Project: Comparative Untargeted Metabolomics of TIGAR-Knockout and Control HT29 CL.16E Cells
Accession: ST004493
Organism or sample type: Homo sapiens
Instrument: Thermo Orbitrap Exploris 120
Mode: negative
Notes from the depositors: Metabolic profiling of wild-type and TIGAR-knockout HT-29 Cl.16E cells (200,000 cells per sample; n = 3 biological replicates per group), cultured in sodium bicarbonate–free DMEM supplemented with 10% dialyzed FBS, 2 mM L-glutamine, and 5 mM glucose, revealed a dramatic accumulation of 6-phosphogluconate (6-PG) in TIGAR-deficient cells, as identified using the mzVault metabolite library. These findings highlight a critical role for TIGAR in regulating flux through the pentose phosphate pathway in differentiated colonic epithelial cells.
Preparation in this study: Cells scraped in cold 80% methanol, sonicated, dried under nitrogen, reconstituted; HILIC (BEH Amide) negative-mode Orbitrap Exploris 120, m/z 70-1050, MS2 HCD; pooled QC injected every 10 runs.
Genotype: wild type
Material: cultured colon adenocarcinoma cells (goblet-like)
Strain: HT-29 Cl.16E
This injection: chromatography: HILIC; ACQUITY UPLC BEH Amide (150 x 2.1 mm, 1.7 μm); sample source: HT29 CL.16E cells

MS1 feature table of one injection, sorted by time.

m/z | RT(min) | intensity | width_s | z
160.911 | 0.08 | 1.4e6 | 9 | -
76.970 | 0.16 | 3.9e6 | 5 | -
160.911 | 0.16 | 1.4e6 | 4 | -
165.019 | 0.20 | 1.3e6 | 2 | -
165.019 | 0.23 | 1.3e6 | 6 | -
160.911 | 0.24 | 1.3e6 | 3 | -
112.961 | 0.25 | 1.1e6 | 2 | -
112.961 | 0.31 | 1.1e6 | 4 | -
184.938 | 0.31 | 5.3e5 | 10 | -
160.911 | 0.33 | 1.4e6 | 4 | -
165.019 | 0.35 | 1.3e6 | 1 | -
112.961 | 0.35 | 1.0e6 | 2 | -
76.970 | 0.35 | 4.0e6 | 8 | -
112.961 | 0.39 | 1.2e6 | 2 | -
76.970 | 0.40 | 3.5e6 | 3 | -
112.961 | 0.41 | 1.1e6 | 3 | -
76.970 | 0.43 | 4.0e6 | 8 | -
165.019 | 0.45 | 1.3e6 | 3 | -
121.030 | 0.45 | 1.0e6 | 6 | -
184.938 | 0.46 | 5.9e5 | 8 | -
160.911 | 0.47 | 1.4e6 | 5 | -
165.019 | 0.51 | 1.4e6 | 6 | -
121.030 | 0.52 | 9.1e5 | 9 | -
273.127 | 0.55 | 4.3e6 | 2 | 2
76.970 | 0.55 | 3.7e6 | 2 | -
547.262 | 0.55 | 8.1e5 | 2 | 1
165.019 | 0.56 | 1.3e6 | 5 | -
488.004 | 0.56 | 2.4e6 | 2 | 1
243.498 | 0.56 | 1.7e6 | 1 | 2
523.185 | 0.57 | 9.1e5 | 2 | -
433.140 | 0.57 | 3.7e6 | 2 | 1
100.946 | 0.57 | 7.9e5 | 1 | -
664.065 | 0.57 | 6.8e5 | 2 | 1
74.007 | 0.57 | 6.2e5 | 2 | -
98.949 | 0.58 | 4.1e6 | 1 | -
692.123 | 0.58 | 1.5e6 | 2 | 1
317.139 | 0.58 | 1.4e6 | 3 | 1
105.989 | 0.58 | 2.8e6 | 2 | -
87.003 | 0.58 | 2.0e6 | 2 | -
534.263 | 0.58 | 1.9e6 | 3 | -
100.946 | 0.58 | 1.4e6 | 1 | -
462.205 | 0.58 | 1.2e6 | 2 | -
535.283 | 0.58 | 1.1e6 | 2 | -
478.200 | 0.58 | 1.1e6 | 2 | -
493.372 | 0.58 | 1.1e6 | 1 | 1
433.215 | 0.58 | 9.7e5 | 2 | -
451.325 | 0.58 | 8.5e5 | 3 | 1
437.309 | 0.58 | 8.0e5 | 3 | -
395.262 | 0.58 | 7.8e5 | 1 | -
109.942 | 0.58 | 6.8e5 | 23 | -
549.287 | 0.58 | 6.2e5 | 2 | -
573.239 | 0.58 | 6.1e5 | 2 | -
332.676 | 0.58 | 5.4e5 | 3 | -
217.976 | 0.58 | 4.8e5 | 3 | -
231.992 | 0.58 | 4.8e5 | 2 | -
337.206 | 0.59 | 5.8e6 | 2 | 1
421.226 | 0.59 | 4.2e6 | 2 | 1
190.885 | 0.59 | 2.2e6 | 2 | -
939.595 | 0.59 | 1.1e6 | 2 | 1
305.140 | 0.59 | 6.8e5 | 3 | -
931.616 | 0.59 | 6.0e5 | 2 | -
767.469 | 0.59 | 5.7e5 | 2 | -
617.300 | 0.59 | 5.6e5 | 1 | -
241.040 | 0.59 | 5.4e5 | 1 | -
661.439 | 0.59 | 4.5e6 | 2 | 1
98.949 | 0.59 | 4.3e6 | 1 | -
739.438 | 0.59 | 2.3e6 | 1 | 1
813.490 | 0.59 | 2.1e6 | 1 | -
665.355 | 0.59 | 1.8e6 | 3 | 1
557.265 | 0.59 | 1.3e6 | 2 | -
457.250 | 0.59 | 1.3e6 | 2 | 1
731.460 | 0.59 | 1.2e6 | 2 | -
349.241 | 0.59 | 1.2e6 | 2 | 1
531.303 | 0.59 | 9.6e5 | 1 | -
573.208 | 0.59 | 8.4e5 | 2 | -
162.982 | 0.59 | 8.3e5 | 3 | -
469.284 | 0.59 | 7.7e5 | 2 | -
679.371 | 0.59 | 6.8e5 | 1 | -
96.959 | 0.59 | 5.5e5 | 2 | -
118.321 | 0.59 | 5.1e5 | 2 | -
409.278 | 0.59 | 4.9e5 | 2 | -
353.215 | 0.60 | 3.5e6 | 2 | 1
381.231 | 0.60 | 3.2e6 | 2 | 1
397.226 | 0.60 | 2.9e6 | 2 | 1
785.459 | 0.60 | 2.7e6 | 1 | 1
172.991 | 0.60 | 2.3e6 | 2 | -
294.065 | 0.60 | 2.0e6 | 1 | -
332.174 | 0.60 | 1.8e6 | 4 | -
266.147 | 0.60 | 1.7e6 | 2 | -
367.231 | 0.60 | 1.5e6 | 2 | -
96.960 | 0.60 | 1.4e6 | 2 | -
347.226 | 0.60 | 1.4e6 | 2 | -
441.252 | 0.60 | 1.3e6 | 2 | -
279.164 | 0.60 | 1.3e6 | 2 | -
322.214 | 0.60 | 1.2e6 | 3 | -
591.340 | 0.60 | 1.1e6 | 1 | -
430.023 | 0.60 | 1.1e6 | 2 | -
463.289 | 0.60 | 1.0e6 | 2 | -
459.230 | 0.60 | 1.0e6 | 2 | -
381.246 | 0.60 | 9.8e5 | 3 | -
651.339 | 0.60 | 9.1e5 | 2 | 1
777.480 | 0.60 | 7.9e5 | 1 | -
577.324 | 0.60 | 7.3e5 | 1 | -
421.263 | 0.60 | 6.1e5 | 2 | -
279.127 | 0.60 | 5.9e5 | 2 | -
805.511 | 0.60 | 4.7e5 | 2 | -
187.007 | 0.60 | 4.0e6 | 2 | 1
481.299 | 0.60 | 3.4e6 | 2 | 1
349.205 | 0.60 | 3.2e6 | 2 | 1
651.376 | 0.60 | 3.0e6 | 2 | 1
203.087 | 0.60 | 2.9e6 | 2 | -
637.360 | 0.60 | 2.6e6 | 2 | 1
249.150 | 0.60 | 2.4e6 | 2 | -
799.475 | 0.60 | 2.4e6 | 2 | 1
385.038 | 0.60 | 2.2e6 | 2 | 1
118.993 | 0.60 | 2.0e6 | 2 | -
425.258 | 0.60 | 2.0e6 | 2 | 1
283.137 | 0.60 | 1.9e6 | 2 | -
665.392 | 0.60 | 1.8e6 | 1 | -
197.020 | 0.60 | 1.7e6 | 2 | -
182.010 | 0.60 | 1.7e6 | 2 | -
277.145 | 0.60 | 1.4e6 | 2 | -
351.161 | 0.60 | 1.3e6 | 2 | -
430.060 | 0.60 | 1.3e6 | 2 | -
403.194 | 0.60 | 1.1e6 | 2 | -
605.355 | 0.60 | 1.0e6 | 2 | -
211.036 | 0.60 | 9.8e5 | 2 | -
439.189 | 0.60 | 9.7e5 | 3 | -
476.265 | 0.60 | 8.8e5 | 2 | -
423.278 | 0.60 | 7.9e5 | 2 | -
324.172 | 0.60 | 7.6e5 | 2 | -
771.442 | 0.60 | 7.6e5 | 1 | -
659.342 | 0.60 | 7.6e5 | 2 | -
409.226 | 0.60 | 7.5e5 | 1 | -
431.226 | 0.60 | 6.5e5 | 2 | -
377.236 | 0.60 | 6.3e5 | 2 | -
367.216 | 0.60 | 5.8e5 | 3 | -
79.957 | 0.60 | 4.9e5 | 3 | -
95.952 | 0.60 | 4.9e5 | 2 | -
188.905 | 0.61 | 1.5e6 | 3 | -
213.964 | 0.61 | 1.2e6 | 2 | -
79.957 | 0.61 | 7.4e5 | 5 | -
209.085 | 0.61 | 5.4e5 | 2 | -
395.247 | 0.61 | 5.4e5 | 2 | -
119.976 | 0.61 | 6.0e6 | 1 | -
112.961 | 0.61 | 1.3e6 | 5 | -
209.068 | 0.61 | 5.0e5 | 2 | -
112.986 | 0.61 | 4.0e6 | 3 | -
380.713 | 0.61 | 3.7e6 | 3 | -
323.169 | 0.61 | 3.3e6 | 2 | -
461.029 | 0.61 | 2.7e6 | 3 | 1
475.262 | 0.61 | 2.0e6 | 2 | -
283.111 | 0.61 | 1.9e6 | 3 | 1
623.344 | 0.61 | 1.8e6 | 2 | -
337.184 | 0.61 | 1.6e6 | 2 | -
653.301 | 0.61 | 1.6e6 | 2 | 1
221.508 | 0.61 | 1.3e6 | 2 | -
295.137 | 0.61 | 1.3e6 | 3 | -
269.122 | 0.61 | 1.2e6 | 2 | -
365.176 | 0.61 | 1.1e6 | 2 | -
385.075 | 0.61 | 7.3e5 | 3 | -
485.281 | 0.61 | 6.3e5 | 3 | -
645.326 | 0.61 | 5.9e5 | 2 | -
275.169 | 0.62 | 3.2e6 | 2 | -
309.153 | 0.62 | 2.8e6 | 2 | 1
249.078 | 0.62 | 2.7e6 | 3 | 2
511.183 | 0.62 | 9.9e5 | 2 | -
303.200 | 0.62 | 9.7e5 | 2 | -
251.096 | 0.62 | 8.9e5 | 1 | -
228.045 | 0.62 | 8.1e5 | 2 | -
341.179 | 0.62 | 7.3e5 | 3 | -
236.096 | 0.62 | 7.1e5 | 3 | -
262.096 | 0.62 | 6.1e5 | 4 | -
255.106 | 0.62 | 6.0e5 | 2 | -
355.195 | 0.62 | 5.8e5 | 4 | -
281.122 | 0.62 | 5.5e5 | 1 | -
279.054 | 0.62 | 5.2e5 | 2 | -
253.040 | 0.62 | 5.1e5 | 2 | -
154.947 | 0.62 | 4.9e5 | 2 | -
255.088 | 0.62 | 3.0e6 | 3 | 2
242.013 | 0.62 | 2.2e6 | 3 | -
369.043 | 0.62 | 6.5e5 | 3 | -
277.184 | 0.62 | 5.2e5 | 1 | -
226.029 | 0.62 | 4.9e5 | 2 | -
226.830 | 0.63 | 3.7e6 | 4 | -
181.051 | 0.63 | 2.0e6 | 2 | -
152.986 | 0.63 | 5.2e5 | 2 | -
241.072 | 0.63 | 3.9e6 | 3 | 2
234.064 | 0.63 | 6.5e5 | 3 | 2
276.172 | 0.63 | 5.3e5 | 2 | -
241.040 | 0.63 | 5.2e5 | 2 | -
327.164 | 0.63 | 5.1e5 | 2 | -
502.257 | 0.63 | 4.8e5 | 1 | -
865.502 | 0.64 | 5.2e6 | 2 | 1
84.951 | 0.64 | 3.2e6 | 2 | -
225.045 | 0.64 | 1.8e6 | 2 | -
188.039 | 0.64 | 1.7e6 | 1 | 1
483.151 | 0.64 | 1.4e6 | 4 | -
273.134 | 0.64 | 9.5e5 | 4 | -
519.149 | 0.64 | 8.6e5 | 2 | 1
240.056 | 0.64 | 8.2e5 | 2 | -
199.007 | 0.64 | 5.7e5 | 2 | -
213.012 | 0.64 | 4.9e5 | 3 | -
207.012 | 0.64 | 5.8e6 | 2 | 1
243.498 | 0.64 | 5.6e6 | 3 | 2
80.965 | 0.64 | 3.0e6 | 6 | -
817.503 | 0.64 | 7.8e5 | 2 | 1
388.252 | 0.64 | 6.9e5 | 2 | -
367.064 | 0.64 | 5.8e5 | 3 | -
390.268 | 0.65 | 9.2e5 | 3 | 1
805.502 | 0.65 | 5.6e5 | 2 | -
793.504 | 0.65 | 1.2e6 | 3 | 1
94.981 | 0.66 | 4.4e6 | 2 | -
791.487 | 0.66 | 2.5e6 | 3 | 1
161.914 | 0.66 | 5.6e5 | 1 | -
182.046 | 0.66 | 5.1e5 | 1 | -
227.997 | 0.66 | 1.5e6 | 5 | 1
773.534 | 0.67 | 2.0e6 | 3 | 1
110.976 | 0.67 | 5.8e5 | 5 | -
188.039 | 0.67 | 3.6e6 | 3 | -
745.503 | 0.67 | 2.1e6 | 3 | 1
137.024 | 0.68 | 8.6e5 | 3 | 1
717.471 | 0.68 | 6.2e5 | 3 | -
373.136 | 0.68 | 5.5e5 | 6 | -
371.059 | 0.68 | 5.3e6 | 3 | 1
204.981 | 0.68 | 4.7e6 | 4 | 1
174.023 | 0.68 | 8.1e5 | 2 | 1
474.262 | 0.68 | 5.6e5 | 3 | -
171.012 | 0.68 | 5.3e5 | 3 | -
339.065 | 0.69 | 4.0e6 | 4 | 1
182.046 | 0.69 | 3.3e6 | 2 | 1
228.026 | 0.69 | 1.4e6 | 4 | 1
161.914 | 0.69 | 1.1e6 | 3 | -
138.056 | 0.69 | 5.4e5 | 3 | -
325.158 | 0.69 | 7.7e5 | 2 | 1
182.021 | 0.69 | 7.5e5 | 2 | -
264.109 | 0.69 | 6.6e5 | 3 | 1
476.278 | 0.69 | 5.9e5 | 3 | 1
369.056 | 0.70 | 7.4e5 | 2 | 1
146.966 | 0.70 | 2.6e6 | 5 | -
193.090 | 0.70 | 8.8e5 | 2 | 1
354.108 | 0.70 | 6.1e5 | 2 | 1
122.976 | 0.71 | 2.7e6 | 1 | -
133.992 | 0.71 | 2.5e6 | 3 | 1
321.220 | 0.71 | 4.7e6 | 2 | 1
269.139 | 0.71 | 3.6e6 | 2 | 1
125.016 | 0.72 | 2.4e6 | 1 | 1
136.991 | 0.72 | 5.0e5 | 3 | -
197.001 | 0.72 | 1.3e6 | 3 | 1
94.981 | 0.73 | 5.6e6 | 2 | -
557.300 | 0.73 | 6.3e5 | 2 | 1
119.017 | 0.73 | 1.3e6 | 1 | -
181.051 | 0.73 | 9.0e5 | 3 | -
313.239 | 0.73 | 5.1e5 | 2 | 1
271.228 | 0.74 | 8.5e5 | 2 | 1
135.012 | 0.74 | 4.1e6 | 2 | -
79.957 | 0.74 | 8.4e5 | 2 | -
277.145 | 0.74 | 6.6e5 | 2 | 1
181.051 | 0.75 | 2.5e6 | 1 | 1
199.061 | 0.75 | 2.4e6 | 2 | 1
276.030 | 0.75 | 7.0e5 | 3 | -
122.976 | 0.75 | 5.9e6 | 3 | -
747.518 | 0.75 | 5.0e6 | 2 | 1
76.970 | 0.75 | 2.9e6 | 3 | -
745.503 | 0.75 | 1.2e6 | 2 | 1
140.986 | 0.75 | 1.1e6 | 2 | -
349.078 | 0.75 | 4.8e5 | 3 | -
717.471 | 0.76 | 5.5e5 | 2 | 1
181.051 | 0.76 | 2.2e6 | 3 | 1
719.487 | 0.76 | 1.1e6 | 2 | 1
205.048 | 0.77 | 4.8e6 | 1 | 1
482.294 | 0.77 | 5.6e5 | 2 | -
221.022 | 0.78 | 1.8e6 | 5 | 1
405.095 | 0.78 | 3.2e6 | 3 | -
286.972 | 0.78 | 2.1e6 | 2 | 1
180.842 | 0.78 | 2.0e6 | 4 | -
284.974 | 0.78 | 2.0e6 | 3 | -
268.044 | 0.78 | 1.7e6 | 3 | -
258.023 | 0.78 | 9.0e5 | 2 | -
300.948 | 0.78 | 6.3e5 | 2 | -
403.049 | 0.78 | 5.8e5 | 7 | -
595.177 | 0.78 | 5.3e5 | 3 | 1
311.150 | 0.78 | 5.1e5 | 2 | -
282.992 | 0.78 | 4.8e5 | 2 | -
202.079 | 0.79 | 4.5e6 | 3 | 1
140.919 | 0.79 | 1.8e6 | 4 | -
203.087 | 0.79 | 1.3e6 | 4 | -
180.827 | 0.79 | 7.1e5 | 2 | -
444.051 | 0.79 | 5.5e5 | 4 | -
284.018 | 0.79 | 4.7e5 | 3 | -
76.970 | 0.79 | 3.3e6 | 3 | -
142.917 | 0.79 | 2.0e6 | 4 | -
406.099 | 0.79 | 6.6e5 | 3 | -
411.103 | 0.79 | 4.7e5 | 4 | -
178.844 | 0.80 | 1.9e6 | 4 | -
119.976 | 0.80 | 1.3e6 | 6 | -
99.009 | 0.80 | 1.1e6 | 3 | -
71.014 | 0.80 | 9.3e5 | 5 | -
302.946 | 0.80 | 6.1e5 | 2 | -
356.262 | 0.80 | 5.3e6 | 3 | 1
354.247 | 0.81 | 3.8e6 | 3 | 1
353.048 | 0.81 | 2.9e6 | 3 | 1
580.268 | 0.81 | 1.0e6 | 2 | 1
115.040 | 0.81 | 2.4e6 | 3 | -
665.404 | 0.81 | 4.9e5 | 2 | -
76.970 | 0.82 | 3.7e6 | 2 | -
534.284 | 0.82 | 2.1e6 | 2 | 1
556.268 | 0.82 | 1.8e6 | 2 | 1
342.247 | 0.82 | 1.8e6 | 3 | 1
112.961 | 0.82 | 1.4e6 | 22 | -
115.004 | 0.82 | 9.5e5 | 6 | -
548.299 | 0.82 | 9.3e5 | 2 | -
211.000 | 0.82 | 9.1e5 | 10 | -
155.071 | 0.82 | 8.1e5 | 9 | -
206.021 | 0.82 | 7.3e5 | 10 | -
241.025 | 0.82 | 6.8e5 | 6 | -
162.958 | 0.82 | 1.7e6 | 33 | -
570.284 | 0.82 | 7.1e5 | 2 | 1
144.962 | 0.82 | 5.2e5 | 2 | -
582.284 | 0.82 | 5.0e5 | 2 | -
532.268 | 0.82 | 5.0e5 | 2 | 1
554.252 | 0.83 | 1.6e6 | 2 | 1
388.155 | 0.83 | 1.5e6 | 2 | 1
568.268 | 0.83 | 6.9e5 | 2 | -
151.007 | 0.83 | 5.9e5 | 3 | -
122.976 | 0.83 | 5.5e6 | 2 | -
447.134 | 0.83 | 1.9e6 | 1 | 1
251.142 | 0.83 | 1.8e6 | 2 | 1
314.216 | 0.83 | 9.9e5 | 2 | 1
248.114 | 0.83 | 6.9e5 | 2 | -
520.268 | 0.83 | 6.6e5 | 2 | 1
221.082 | 0.83 | 5.5e5 | 2 | -
472.219 | 0.84 | 3.9e6 | 2 | 1
211.036 | 0.84 | 3.4e6 | 5 | 1
181.051 | 0.84 | 2.0e6 | 4 | -
506.252 | 0.84 | 1.3e6 | 2 | 1
116.929 | 0.84 | 1.9e6 | 12 | -
119.017 | 0.84 | 1.8e6 | 6 | -
196.017 | 0.84 | 1.2e6 | 2 | 1
85.029 | 0.84 | 1.1e6 | 4 | 1
299.142 | 0.84 | 2.0e6 | 2 | 1
271.228 | 0.84 | 5.4e5 | 2 | -
524.242 | 0.85 | 7.8e5 | 8 | 1
420.016 | 0.85 | 6.8e5 | 3 | -
548.242 | 0.85 | 6.0e5 | 8 | -
129.019 | 0.85 | 8.4e5 | 4 | -
502.257 | 0.85 | 7.0e5 | 6 | 1
327.233 | 0.86 | 1.5e6 | 2 | -
121.030 | 0.86 | 9.1e5 | 7 | -
522.226 | 0.86 | 7.0e5 | 6 | -
183.062 | 0.86 | 5.6e5 | 2 | -
293.176 | 0.87 | 5.4e6 | 2 | 1
388.155 | 0.87 | 3.3e6 | 4 | 1
236.105 | 0.87 | 1.2e6 | 2 | 1
433.332 | 0.87 | 9.6e5 | 3 | 1
221.155 | 0.87 | 7.0e5 | 2 | 1
538.411 | 0.87 | 1.1e6 | 2 | 1
119.017 | 0.88 | 2.2e6 | 4 | -
76.970 | 0.88 | 3.6e6 | 2 | -
139.076 | 0.89 | 4.3e6 | 2 | -
180.842 | 0.89 | 8.7e5 | 4 | -
209.095 | 0.89 | 6.8e5 | 2 | -
337.311 | 0.89 | 4.8e5 | 4 | 1
181.051 | 0.89 | 1.3e6 | 3 | -
303.233 | 0.90 | 1.1e6 | 2 | 1
121.030 | 0.90 | 8.4e5 | 5 | -
172.958 | 0.90 | 4.9e5 | 8 | -
76.970 | 0.91 | 3.4e6 | 1 | -
311.296 | 0.91 | 1.2e6 | 2 | 1
309.280 | 0.91 | 5.6e5 | 2 | 1
409.311 | 0.91 | 1.1e6 | 2 | 1
213.052 | 0.92 | 2.7e6 | 6 | 1
154.947 | 0.92 | 4.7e5 | 11 | -
137.941 | 0.92 | 4.6e6 | 14 | -
165.041 | 0.92 | 8.3e5 | 1 | -
981.207 | 0.92 | 7.8e5 | 2 | 1
385.253 | 0.92 | 7.5e5 | 2 | 1
641.366 | 0.92 | 5.3e5 | 2 | 1
869.178 | 0.92 | 4.8e5 | 2 | 1
917.195 | 0.93 | 1.1e6 | 2 | 1
853.182 | 0.93 | 2.3e6 | 2 | 1
805.165 | 0.93 | 8.5e5 | 2 | 1
725.158 | 0.93 | 5.5e6 | 2 | 1
789.170 | 0.93 | 3.9e6 | 2 | 1
76.970 | 0.93 | 3.3e6 | 3 | -
267.233 | 0.93 | 2.1e6 | 2 | 1
741.153 | 0.93 | 1.4e6 | 2 | 1
366.030 | 0.93 | 8.1e5 | 2 | 1
164.955 | 0.93 | 6.8e5 | 15 | -
552.273 | 0.93 | 5.5e5 | 3 | 1
763.147 | 0.93 | 5.1e5 | 2 | -
699.134 | 0.93 | 4.7e5 | 2 | -
223.028 | 0.94 | 5.2e6 | 2 | 1
279.233 | 0.94 | 4.3e6 | 2 | 1
165.041 | 0.94 | 3.7e6 | 2 | 1
269.249 | 0.94 | 3.4e6 | 2 | 1
239.060 | 0.94 | 3.1e6 | 2 | 1
313.079 | 0.94 | 1.5e6 | 2 | -
149.010 | 0.94 | 1.3e6 | 2 | -
677.140 | 0.94 | 1.3e6 | 2 | 1
